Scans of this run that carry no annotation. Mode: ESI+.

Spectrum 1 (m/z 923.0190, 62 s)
923.011 = 69%;
841.232 = 8%;
808.007 = 10%;
790.992 = 22%;
789.982 = 100%;
699.488 = 7%;
678.964 = 21%;
677.973 = 61%;
675.974 = 7%;
657.961 = 11%;
655.959 = 7%;
566.947 = 18%;
565.956 = 37%;
563.956 = 9%;
545.941 = 10%;
543.952 = 19%;
523.971 = 7%;
454.940 = 15%;
453.948 = 15%;
451.950 = 10%;
434.940 = 8%;
433.937 = 23%;
432.981 = 6%;
411.938 = 6%;
339.940 = 6%;
321.923 = 18%;
319.932 = 15%;
317.950 = 8%

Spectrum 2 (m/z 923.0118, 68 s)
923.017 = 100%;
790.984 = 25%;
789.983 = 89%;
678.974 = 21%;
677.977 = 71%;
675.984 = 13%;
657.968 = 23%;
655.979 = 8%;
565.956 = 46%;
563.986 = 13%;
545.956 = 21%;
543.956 = 7%;
454.929 = 8%;
453.955 = 17%;
451.945 = 11%;
433.938 = 19%;
431.944 = 12%;
413.936 = 10%;
342.914 = 7%;
341.932 = 8%;
339.945 = 10%;
327.977 = 8%;
321.931 = 18%;
320.919 = 6%;
301.926 = 6%;
299.947 = 13%;
250.921 = 12%;
247.930 = 7%

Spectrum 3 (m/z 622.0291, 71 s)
622.029 = 100%;
558.012 = 10%;
540.002 = 16%;
508.750 = 5%;
498.086 = 8%;
477.995 = 15%;
475.982 = 14%;
428.845 = 17%;
415.826 = 8%;
413.985 = 6%;
392.826 = 6%;
351.961 = 17%;
331.962 = 10%

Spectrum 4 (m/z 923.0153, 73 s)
923.012 = 100%;
808.013 = 7%;
789.992 = 55%;
678.972 = 14%;
677.976 = 55%;
657.973 = 23%;
566.949 = 9%;
565.962 = 25%;
563.964 = 6%;
545.955 = 19%;
543.956 = 11%;
472.935 = 7%;
454.933 = 12%;
453.946 = 31%;
451.951 = 7%;
433.938 = 24%;
411.951 = 8%;
341.937 = 12%;
321.926 = 27%;
320.913 = 11%;
319.933 = 10%;
299.923 = 11%;
277.938 = 7%;
268.920 = 6%;
259.937 = 7%;
250.907 = 9%;
229.915 = 10%;
175.979 = 6%

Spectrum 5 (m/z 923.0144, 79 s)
923.011 = 100%;
807.998 = 9%;
790.989 = 8%;
789.982 = 100%;
770.001 = 7%;
678.973 = 19%;
677.971 = 97%;
675.966 = 12%;
658.980 = 7%;
657.976 = 12%;
566.944 = 7%;
565.957 = 56%;
545.956 = 23%;
543.947 = 14%;
523.947 = 7%;
454.941 = 13%;
453.940 = 32%;
451.942 = 13%;
433.942 = 27%;
431.957 = 9%;
411.928 = 8%;
360.924 = 8%;
342.918 = 8%;
341.933 = 23%;
321.927 = 30%;
319.929 = 11%;
237.960 = 7%;
229.921 = 9%

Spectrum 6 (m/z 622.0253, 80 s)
622.029 = 100%;
558.007 = 15%;
540.008 = 29%;
525.783 = 6%;
493.987 = 7%;
488.768 = 6%;
475.994 = 6%;
428.850 = 20%;
415.986 = 6%;
413.973 = 9%;
410.840 = 9%;
393.963 = 7%;
352.959 = 7%;
331.950 = 10%

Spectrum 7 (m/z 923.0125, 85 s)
923.014 = 76%;
790.995 = 16%;
789.990 = 100%;
678.981 = 11%;
677.980 = 79%;
675.982 = 6%;
657.967 = 7%;
655.968 = 10%;
566.956 = 13%;
565.963 = 40%;
563.961 = 11%;
543.974 = 9%;
525.947 = 7%;
523.963 = 8%;
454.936 = 19%;
453.948 = 30%;
452.941 = 9%;
451.960 = 14%;
433.945 = 16%;
431.942 = 10%;
342.918 = 13%;
341.941 = 8%;
339.942 = 9%;
321.925 = 35%;
320.923 = 11%;
319.928 = 17%;
250.905 = 9%;
247.933 = 6%

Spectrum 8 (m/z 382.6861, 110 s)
372.145 = 7%;
354.912 = 7%;
343.047 = 11%;
337.685 = 9%;
334.093 = 6%;
331.121 = 12%;
329.016 = 10%;
321.876 = 7%;
319.153 = 6%;
316.100 = 6%;
315.128 = 7%;
314.657 = 8%;
313.201 = 8%;
307.096 = 13%;
302.791 = 10%;
292.099 = 6%;
290.001 = 8%;
272.161 = 70%;
269.103 = 8%;
257.902 = 10%;
241.109 = 7%;
221.046 = 8%;
216.131 = 7%;
215.137 = 100%;
202.105 = 10%;
155.078 = 45%;
147.035 = 9%;
127.081 = 6%

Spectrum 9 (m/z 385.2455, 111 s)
385.242 = 6%;
350.120 = 7%;
336.920 = 6%;
331.215 = 5%;
302.181 = 5%;
285.113 = 6%;
284.196 = 5%;
273.162 = 6%;
272.158 = 64%;
269.117 = 5%;
256.125 = 6%;
255.133 = 6%;
254.111 = 6%;
252.759 = 5%;
249.758 = 5%;
245.146 = 5%;
241.090 = 5%;
226.155 = 6%;
217.130 = 5%;
216.144 = 10%;
215.139 = 100%;
202.112 = 6%;
184.139 = 8%;
171.107 = 5%;
169.130 = 8%;
155.077 = 43%;
127.081 = 25%;
123.110 = 6%

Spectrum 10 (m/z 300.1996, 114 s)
284.178 = 15%;
250.171 = 7%;
246.134 = 16%;
245.149 = 8%;
242.143 = 12%;
239.087 = 6%;
233.107 = 8%;
230.935 = 8%;
228.120 = 5%;
227.137 = 8%;
223.841 = 7%;
217.126 = 8%;
216.127 = 76%;
207.040 = 8%;
206.139 = 7%;
203.110 = 9%;
202.106 = 100%;
194.145 = 7%;
193.140 = 35%;
176.087 = 8%;
165.111 = 5%;
162.070 = 7%;
159.057 = 29%;
156.091 = 11%;
145.045 = 25%;
143.088 = 25%;
123.110 = 22%;
115.034 = 7%

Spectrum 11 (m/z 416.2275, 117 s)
416.226 = 47%;
357.232 = 5%;
329.118 = 7%;
326.164 = 7%;
316.123 = 8%;
314.776 = 8%;
309.130 = 8%;
302.883 = 5%;
290.854 = 7%;
285.178 = 12%;
274.152 = 6%;
257.140 = 5%;
252.104 = 8%;
243.129 = 5%;
237.118 = 9%;
236.872 = 8%;
217.125 = 17%;
216.120 = 78%;
203.110 = 8%;
202.106 = 100%;
176.087 = 12%;
159.059 = 20%;
155.073 = 32%;
145.040 = 26%;
127.083 = 12%;
123.110 = 9%

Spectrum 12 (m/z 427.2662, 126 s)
424.216 = 6%;
423.191 = 5%;
367.762 = 4%;
351.138 = 5%;
348.091 = 5%;
344.163 = 5%;
343.117 = 5%;
340.760 = 4%;
329.076 = 4%;
324.209 = 5%;
320.089 = 7%;
319.093 = 7%;
317.654 = 4%;
301.081 = 6%;
298.200 = 6%;
297.682 = 5%;
285.183 = 11%;
284.686 = 5%;
283.065 = 8%;
261.106 = 6%;
257.128 = 5%;
250.160 = 4%;
224.891 = 5%;
216.121 = 100%;
202.098 = 5%;
176.089 = 5%;
159.062 = 15%;
123.107 = 4%

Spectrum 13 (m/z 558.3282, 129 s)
531.609 = 6%;
527.297 = 5%;
519.263 = 7%;
487.010 = 5%;
459.650 = 7%;
454.118 = 5%;
452.842 = 5%;
434.795 = 6%;
425.141 = 5%;
373.219 = 7%;
368.081 = 5%;
361.194 = 33%;
360.190 = 100%;
346.143 = 19%;
336.152 = 5%;
330.160 = 5%;
328.205 = 8%;
326.213 = 8%;
309.124 = 6%;
264.134 = 18%;
263.136 = 72%;
249.134 = 7%;
245.126 = 7%;
244.079 = 6%;
216.123 = 10%;
171.143 = 7%;
156.099 = 6%;
136.067 = 5%

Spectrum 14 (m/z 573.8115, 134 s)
476.244 = 5%;
475.746 = 18%;
475.245 = 62%;
474.745 = 100%;
427.232 = 5%;
426.719 = 13%;
426.216 = 22%;
425.708 = 4%;
425.209 = 7%;
366.158 = 2%;
200.145 = 2%;
199.140 = 2%;
171.147 = 7%

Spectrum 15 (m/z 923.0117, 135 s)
923.009 = 100%;
859.806 = 6%;
808.002 = 9%;
790.988 = 8%;
789.992 = 72%;
678.982 = 14%;
677.976 = 70%;
657.977 = 17%;
565.967 = 26%;
563.972 = 8%;
545.959 = 13%;
543.953 = 7%;
523.964 = 6%;
473.957 = 6%;
454.934 = 8%;
453.945 = 18%;
451.953 = 6%;
433.948 = 14%;
431.939 = 13%;
359.976 = 6%;
341.926 = 8%;
321.924 = 13%;
320.912 = 6%;
319.929 = 15%;
250.912 = 9%;
248.913 = 7%;
247.927 = 5%;
175.988 = 7%

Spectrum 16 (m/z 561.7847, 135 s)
556.335 = 11%;
555.331 = 22%;
554.328 = 13%;
486.267 = 34%;
473.298 = 26%;
472.287 = 49%;
456.267 = 30%;
455.263 = 100%;
427.263 = 25%;
425.213 = 9%;
389.223 = 15%;
385.289 = 8%;
375.241 = 9%;
358.210 = 14%;
345.183 = 20%;
344.182 = 75%;
343.187 = 12%;
342.178 = 55%;
340.689 = 9%;
327.183 = 8%;
326.172 = 25%;
292.165 = 15%;
278.173 = 10%;
245.123 = 20%;
233.169 = 9%;
227.104 = 39%;
217.133 = 8%;
171.145 = 27%

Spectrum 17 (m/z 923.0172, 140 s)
923.012 = 100%;
808.014 = 10%;
790.995 = 11%;
789.987 = 69%;
678.973 = 18%;
677.981 = 67%;
657.974 = 16%;
655.986 = 10%;
566.954 = 14%;
565.965 = 28%;
563.962 = 9%;
545.962 = 15%;
543.949 = 9%;
472.947 = 10%;
454.937 = 12%;
453.944 = 23%;
451.950 = 9%;
433.938 = 18%;
431.942 = 8%;
413.938 = 10%;
342.917 = 10%;
341.930 = 10%;
339.941 = 15%;
321.926 = 31%;
320.917 = 7%;
319.933 = 19%;
250.912 = 12%;
175.986 = 10%

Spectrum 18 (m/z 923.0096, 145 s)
923.012 = 100%;
790.998 = 21%;
789.988 = 90%;
678.976 = 18%;
677.975 = 92%;
675.978 = 13%;
657.970 = 19%;
566.960 = 12%;
565.965 = 48%;
564.962 = 11%;
545.953 = 11%;
543.958 = 8%;
523.963 = 9%;
471.963 = 9%;
454.936 = 20%;
453.949 = 10%;
451.955 = 11%;
433.938 = 20%;
341.933 = 15%;
339.944 = 8%;
330.962 = 10%;
321.930 = 24%;
319.940 = 18%;
299.928 = 15%;
259.938 = 11%;
256.962 = 9%;
247.935 = 11%;
229.922 = 11%

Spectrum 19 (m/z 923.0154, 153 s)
923.011 = 100%;
808.022 = 8%;
790.986 = 20%;
789.986 = 79%;
678.983 = 11%;
677.975 = 80%;
657.948 = 11%;
655.979 = 9%;
566.957 = 9%;
565.963 = 41%;
563.968 = 11%;
545.949 = 13%;
543.960 = 9%;
510.275 = 26%;
504.263 = 15%;
488.298 = 10%;
454.930 = 10%;
451.951 = 11%;
433.942 = 18%;
431.936 = 14%;
413.280 = 10%;
341.931 = 11%;
339.935 = 9%;
321.928 = 30%;
320.920 = 11%;
319.927 = 9%;
247.929 = 8%;
229.928 = 10%

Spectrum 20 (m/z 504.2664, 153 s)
504.263 = 100%;
488.288 = 1%;
487.251 = 5%;
486.252 = 19%;
469.249 = 1%;
468.251 = 4%;
465.215 = 1%;
461.278 = 1%;
460.282 = 1%;
458.260 = 1%;
450.234 = 3%;
449.062 = 1%;
443.252 = 1%;
442.260 = 2%;
440.252 = 1%;
429.238 = 1%;
424.257 = 2%;
423.238 = 1%;
422.233 = 1%;
415.253 = 1%;
411.223 = 1%;
407.728 = 1%;
404.234 = 1%;
401.266 = 1%;
394.211 = 1%;
366.651 = 1%;
348.344 = 1%;
284.098 = 1%

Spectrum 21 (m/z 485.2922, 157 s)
478.149 = 35%;
470.297 = 54%;
446.858 = 52%;
428.843 = 66%;
413.296 = 29%;
410.838 = 100%;
401.177 = 37%;
380.263 = 56%;
379.821 = 31%;
374.819 = 39%;
371.279 = 37%;
368.875 = 24%;
360.162 = 39%;
350.880 = 34%;
347.215 = 37%;
340.807 = 39%;
323.819 = 38%;
320.895 = 27%;
305.347 = 40%;
283.078 = 41%;
252.019 = 38%;
218.916 = 37%;
202.121 = 35%;
184.128 = 40%

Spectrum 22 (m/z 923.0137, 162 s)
923.010 = 100%;
790.985 = 19%;
789.988 = 86%;
769.962 = 7%;
678.981 = 12%;
677.971 = 64%;
675.984 = 10%;
658.961 = 6%;
657.962 = 13%;
566.962 = 7%;
565.968 = 34%;
563.969 = 15%;
545.950 = 13%;
543.966 = 19%;
454.929 = 13%;
453.936 = 16%;
451.950 = 14%;
433.939 = 11%;
431.950 = 13%;
411.935 = 11%;
342.928 = 15%;
339.933 = 14%;
322.944 = 7%;
321.931 = 17%;
320.927 = 11%;
319.926 = 15%;
238.952 = 7%;
229.926 = 14%

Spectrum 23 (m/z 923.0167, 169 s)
923.022 = 100%;
798.960 = 8%;
790.992 = 9%;
790.000 = 82%;
682.982 = 9%;
678.965 = 12%;
677.983 = 71%;
675.979 = 19%;
655.989 = 10%;
620.240 = 7%;
565.969 = 45%;
563.947 = 11%;
545.948 = 11%;
454.933 = 7%;
453.964 = 16%;
451.958 = 17%;
442.005 = 6%;
433.944 = 13%;
431.948 = 7%;
420.846 = 9%;
341.947 = 13%;
321.925 = 42%;
319.934 = 16%;
299.913 = 7%;
267.011 = 9%;
248.903 = 7%;
229.934 = 7%;
212.924 = 11%

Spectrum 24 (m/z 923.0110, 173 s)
923.013 = 100%;
808.018 = 10%;
801.158 = 8%;
790.992 = 14%;
789.997 = 89%;
678.984 = 14%;
677.978 = 34%;
657.990 = 13%;
655.987 = 11%;
566.949 = 10%;
565.964 = 41%;
563.964 = 20%;
545.959 = 10%;
543.960 = 10%;
503.951 = 8%;
453.955 = 21%;
451.955 = 10%;
433.940 = 10%;
413.956 = 8%;
350.972 = 10%;
341.946 = 8%;
340.933 = 8%;
321.931 = 29%;
320.927 = 9%;
319.935 = 13%;
299.926 = 11%;
250.922 = 8%;
238.966 = 10%

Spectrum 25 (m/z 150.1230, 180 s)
150.122 = 100%;
135.098 = 79%;
134.091 = 29%;
116.925 = 6%

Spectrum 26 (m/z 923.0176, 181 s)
923.014 = 100%;
807.987 = 10%;
790.992 = 32%;
789.987 = 63%;
747.054 = 9%;
677.977 = 56%;
675.946 = 10%;
658.973 = 9%;
657.968 = 17%;
655.972 = 12%;
565.965 = 39%;
563.959 = 9%;
545.962 = 31%;
523.960 = 8%;
454.937 = 17%;
453.958 = 22%;
451.960 = 16%;
434.940 = 9%;
433.943 = 29%;
431.947 = 19%;
411.939 = 19%;
341.942 = 18%;
339.930 = 9%;
330.951 = 11%;
322.940 = 9%;
321.933 = 32%;
258.952 = 9%;
250.907 = 10%

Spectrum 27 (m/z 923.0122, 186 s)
923.014 = 100%;
921.504 = 6%;
790.988 = 15%;
789.987 = 73%;
769.987 = 10%;
679.980 = 8%;
678.972 = 16%;
677.982 = 70%;
675.965 = 10%;
661.842 = 8%;
658.978 = 10%;
655.984 = 10%;
568.942 = 8%;
566.962 = 19%;
565.965 = 36%;
563.976 = 8%;
545.958 = 21%;
543.950 = 7%;
453.955 = 34%;
452.943 = 7%;
433.932 = 10%;
431.944 = 13%;
413.934 = 9%;
341.940 = 12%;
328.972 = 6%;
321.931 = 33%;
320.917 = 6%;
319.923 = 13%

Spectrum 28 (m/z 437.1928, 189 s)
437.194 = 100%;
435.179 = 12%;
396.881 = 4%;
391.142 = 5%;
350.829 = 4%;
309.130 = 3%;
305.025 = 6%;
304.131 = 4%;
303.120 = 6%;
133.058 = 3%

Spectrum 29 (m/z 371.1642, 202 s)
371.159 = 11%;
203.186 = 3%;
202.177 = 21%;
143.156 = 9%;
142.152 = 100%

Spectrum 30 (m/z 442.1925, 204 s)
440.408 = 44%;
366.327 = 2%;
358.144 = 2%;
342.317 = 2%;
341.321 = 17%;
340.321 = 100%;
336.162 = 3%;
335.149 = 5%;
326.293 = 3%;
320.162 = 2%;
317.143 = 4%;
307.163 = 2%;
301.296 = 3%;
300.288 = 10%;
289.148 = 3%;
285.262 = 4%;
284.263 = 18%;
283.261 = 40%;
278.134 = 3%;
244.097 = 2%

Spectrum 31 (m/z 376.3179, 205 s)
376.319 = 11%;
374.257 = 6%;
370.354 = 7%;
369.355 = 23%;
368.349 = 100%;
355.214 = 4%;
328.332 = 5%;
326.272 = 5%;
318.032 = 5%;
312.282 = 13%;
311.295 = 85%;
308.918 = 6%;
303.196 = 9%;
302.195 = 27%;
284.181 = 5%;
202.106 = 6%;
156.099 = 6%

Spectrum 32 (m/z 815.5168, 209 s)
815.517 = 100%;
729.411 = 4%;
611.341 = 5%;
409.222 = 7%

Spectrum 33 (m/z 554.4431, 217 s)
554.449 = 11%;
552.625 = 5%;
552.367 = 18%;
551.353 = 44%;
367.356 = 5%;
366.339 = 8%;
341.325 = 29%;
340.319 = 100%;
284.265 = 14%;
283.258 = 62%

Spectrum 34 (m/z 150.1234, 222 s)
150.122 = 100%;
148.101 = 2%;
136.100 = 14%;
135.097 = 84%;
134.089 = 12%;
120.073 = 3%

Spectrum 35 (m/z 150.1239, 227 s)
150.122 = 100%;
148.108 = 2%;
136.102 = 7%;
135.098 = 55%;
134.091 = 11%;
120.064 = 2%

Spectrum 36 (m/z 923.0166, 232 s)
923.008 = 100%;
791.012 = 7%;
789.988 = 77%;
678.974 = 27%;
677.969 = 72%;
675.957 = 11%;
658.921 = 7%;
657.966 = 10%;
627.969 = 7%;
566.955 = 30%;
565.964 = 46%;
563.980 = 9%;
545.951 = 15%;
543.949 = 24%;
523.947 = 13%;
453.946 = 30%;
451.955 = 16%;
433.940 = 28%;
411.935 = 11%;
341.937 = 8%;
321.926 = 33%;
319.937 = 20%;
236.965 = 7%

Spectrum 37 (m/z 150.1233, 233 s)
150.122 = 100%;
136.098 = 5%;
135.098 = 64%;
134.089 = 6%;
122.082 = 2%

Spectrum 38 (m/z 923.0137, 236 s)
923.008 = 100%;
790.988 = 11%;
789.989 = 33%;
769.996 = 7%;
680.656 = 6%;
678.971 = 27%;
677.973 = 54%;
675.979 = 9%;
657.948 = 7%;
566.963 = 7%;
565.971 = 20%;
563.976 = 7%;
545.957 = 9%;
543.958 = 8%;
454.989 = 7%;
453.947 = 28%;
451.941 = 9%;
433.949 = 13%;
431.951 = 7%;
342.920 = 9%;
341.929 = 7%;
337.942 = 9%;
321.924 = 26%;
248.940 = 8%

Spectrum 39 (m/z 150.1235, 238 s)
150.123 = 100%;
136.097 = 2%;
135.098 = 65%;
134.092 = 13%;
120.074 = 1%

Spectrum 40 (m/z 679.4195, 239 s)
679.422 = 100%;
677.445 = 19%;
401.234 = 3%;
396.252 = 4%;
348.195 = 4%;
311.321 = 4%;
150.123 = 15%

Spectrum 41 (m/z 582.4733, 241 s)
450.437 = 3%;
369.353 = 7%;
368.347 = 19%;
312.293 = 5%;
311.295 = 4%;
305.268 = 14%;
304.262 = 100%;
303.224 = 4%;
301.135 = 4%;
123.108 = 3%

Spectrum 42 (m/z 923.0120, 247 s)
923.014 = 100%;
897.899 = 15%;
790.988 = 23%;
789.992 = 72%;
678.958 = 18%;
677.974 = 74%;
675.988 = 25%;
657.967 = 24%;
583.981 = 13%;
566.964 = 30%;
565.964 = 78%;
546.989 = 22%;
545.966 = 20%;
525.946 = 13%;
523.961 = 12%;
515.955 = 15%;
454.937 = 13%;
453.947 = 23%;
452.952 = 9%;
433.933 = 29%;
411.946 = 9%;
349.984 = 10%;
342.922 = 16%;
341.929 = 14%;
321.930 = 26%;
319.932 = 19%;
299.935 = 17%;
249.923 = 10%

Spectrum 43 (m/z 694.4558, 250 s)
692.943 = 100%;
691.607 = 63%;
685.413 = 88%;
351.898 = 98%;
288.920 = 91%

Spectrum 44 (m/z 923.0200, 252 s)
923.007 = 93%;
790.999 = 28%;
789.985 = 76%;
679.981 = 7%;
679.013 = 8%;
677.977 = 100%;
675.988 = 8%;
657.972 = 15%;
655.981 = 7%;
565.954 = 39%;
563.972 = 10%;
546.952 = 7%;
543.955 = 13%;
453.934 = 19%;
451.949 = 11%;
433.939 = 17%;
431.939 = 16%;
413.928 = 10%;
411.937 = 9%;
342.941 = 13%;
321.930 = 21%;
320.929 = 8%;
309.960 = 7%;
299.933 = 10%;
250.907 = 16%;
248.916 = 6%

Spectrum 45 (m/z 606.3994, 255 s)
606.394 = 100%;
604.835 = 1%;
604.474 = 1%;
604.317 = 2%;
603.433 = 1%;
563.376 = 2%;
539.121 = 1%;
422.855 = 1%

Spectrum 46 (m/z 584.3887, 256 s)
584.380 = 100%;
582.864 = 1%;
582.671 = 1%;
582.543 = 1%;
582.383 = 2%;
581.761 = 1%;
581.281 = 1%;
520.284 = 1%;
368.336 = 1%

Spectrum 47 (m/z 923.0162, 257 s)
923.017 = 100%;
920.554 = 13%;
919.636 = 9%;
902.815 = 13%;
808.023 = 15%;
790.993 = 17%;
789.987 = 55%;
683.815 = 13%;
678.987 = 9%;
677.979 = 98%;
657.974 = 9%;
565.960 = 39%;
563.971 = 9%;
545.976 = 11%;
543.955 = 10%;
537.386 = 11%;
488.259 = 9%;
453.950 = 20%;
433.950 = 14%;
391.959 = 11%;
360.933 = 10%;
342.928 = 11%;
341.935 = 12%;
339.937 = 19%;
321.926 = 20%;
319.934 = 25%;
301.207 = 22%;
247.939 = 11%

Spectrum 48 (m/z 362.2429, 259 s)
333.257 = 100%;
331.207 = 42%;
301.207 = 83%;
299.236 = 44%

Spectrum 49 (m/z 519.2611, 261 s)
519.260 = 100%;
517.390 = 1%;
516.390 = 1%;
516.290 = 1%;
503.224 = 1%;
419.241 = 1%;
364.179 = 1%;
363.172 = 2%;
307.113 = 1%;
251.045 = 1%

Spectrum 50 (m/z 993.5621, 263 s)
521.266 = 3%;
520.261 = 40%;
519.262 = 100%;
497.291 = 4%;
496.300 = 10%

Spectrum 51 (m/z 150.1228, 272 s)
150.123 = 100%;
136.103 = 7%;
135.099 = 75%;
134.090 = 13%;
121.084 = 2%

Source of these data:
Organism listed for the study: Multiple
Instrument: micrOTOF-Q II
Preparation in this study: Ethyl acetate extracts of isolate cultures; LC-MS on micrOTOF-Q II.
Run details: extract: ethyl acetate; strain: isolate 205
